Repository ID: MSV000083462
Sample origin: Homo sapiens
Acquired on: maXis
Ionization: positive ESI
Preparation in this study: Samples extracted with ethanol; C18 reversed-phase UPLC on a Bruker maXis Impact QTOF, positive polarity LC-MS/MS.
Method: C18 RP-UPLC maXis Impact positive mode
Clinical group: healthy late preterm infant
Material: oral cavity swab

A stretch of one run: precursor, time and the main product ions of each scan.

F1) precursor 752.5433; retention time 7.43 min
mz = np.array([751.3614, 751.5383, 752.3766, 752.5422])
h = np.array([0.9, 100.0, 0.5, 39.9])

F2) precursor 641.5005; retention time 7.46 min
mz = np.array([85.1043, 89.0622, 133.0896, 177.1161, 183.2155, 221.1406, 269.1430, 325.2069, 326.2108, 327.2092, 337.1132, 338.1171, 339.1231, 428.2813])
h = np.array([3.7, 9.3, 17.6, 6.6, 2.7, 1.8, 1.6, 100.0, 18.7, 2.7, 71.6, 12.9, 1.8, 2.2])

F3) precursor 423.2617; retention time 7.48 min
mz = np.array([106.9922, 134.9876, 152.9986, 154.0021, 162.9832, 163.9859, 171.0101, 180.9941, 181.9973, 182.9988, 199.0050, 237.0580, 255.0690, 311.1327])
h = np.array([1.2, 11.5, 47.0, 1.5, 34.9, 1.5, 1.2, 100.0, 4.5, 1.2, 15.8, 4.3, 1.5, 1.2])

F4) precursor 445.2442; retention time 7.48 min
mz = np.array([159.0226, 177.0334, 179.0724, 259.0405, 287.1081, 315.1046, 316.1075, 333.1155, 343.1726, 371.1693, 389.1795, 390.1826, 443.3458, 445.2443])
h = np.array([1.3, 2.2, 10.0, 9.0, 1.9, 10.4, 1.3, 6.5, 2.6, 2.4, 14.9, 2.4, 100.0, 33.6])

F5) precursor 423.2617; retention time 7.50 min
mz = np.array([89.0622, 134.9874, 152.9983, 154.0014, 162.9830, 163.9866, 171.0101, 180.9940, 181.9977, 182.9973, 199.0050, 237.0579, 255.0696, 311.1330])
h = np.array([1.3, 11.4, 45.8, 1.6, 35.6, 1.4, 1.6, 100.0, 3.6, 1.2, 16.8, 4.0, 1.5, 1.2])

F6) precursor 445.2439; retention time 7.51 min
mz = np.array([179.0723, 259.0407, 315.1045, 333.1153, 389.1791, 443.3457, 445.2441])
h = np.array([3.9, 3.3, 4.3, 2.4, 5.2, 100.0, 12.0])

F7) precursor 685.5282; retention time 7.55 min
mz = np.array([83.0906, 85.1024, 89.0630, 117.0955, 127.1511, 133.0892, 134.0923, 177.1154, 183.2148, 221.1438, 337.1132, 355.2917, 445.2484, 682.4590])
h = np.array([6.8, 16.8, 91.4, 7.1, 7.5, 100.0, 8.5, 55.9, 16.5, 9.5, 7.1, 18.4, 13.8, 12.8])

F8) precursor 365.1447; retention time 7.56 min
mz = np.array([105.0361, 158.9998, 161.0680, 181.0417, 183.0838, 207.0573, 225.0716, 251.0851, 277.1009, 325.2124, 362.2419, 362.7429, 363.2377, 365.1449])
h = np.array([14.7, 8.8, 7.7, 4.9, 9.3, 10.3, 7.4, 14.5, 7.9, 5.5, 16.0, 25.9, 12.4, 100.0])

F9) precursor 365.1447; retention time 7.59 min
mz = np.array([105.0340, 161.0713, 207.0539, 215.0224, 233.0778, 243.1042, 277.1027, 362.2524, 362.7473, 365.1449])
h = np.array([7.1, 5.6, 5.3, 6.6, 5.5, 5.9, 8.4, 5.5, 5.9, 100.0])

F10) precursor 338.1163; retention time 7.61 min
mz = np.array([183.0829, 197.0171, 207.0574, 215.0279, 251.0838, 338.1192])
h = np.array([20.6, 25.0, 21.9, 18.2, 17.8, 100.0])

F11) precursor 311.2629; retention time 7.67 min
mz = np.array([105.0362, 149.0629, 215.0258, 311.2623])
h = np.array([38.1, 100.0, 4.9, 22.8])

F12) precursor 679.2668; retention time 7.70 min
mz = np.array([337.1122, 338.1164, 339.1172, 365.1443, 366.1487, 367.1508, 677.4981])
h = np.array([49.6, 8.7, 1.1, 100.0, 22.8, 2.7, 72.7])
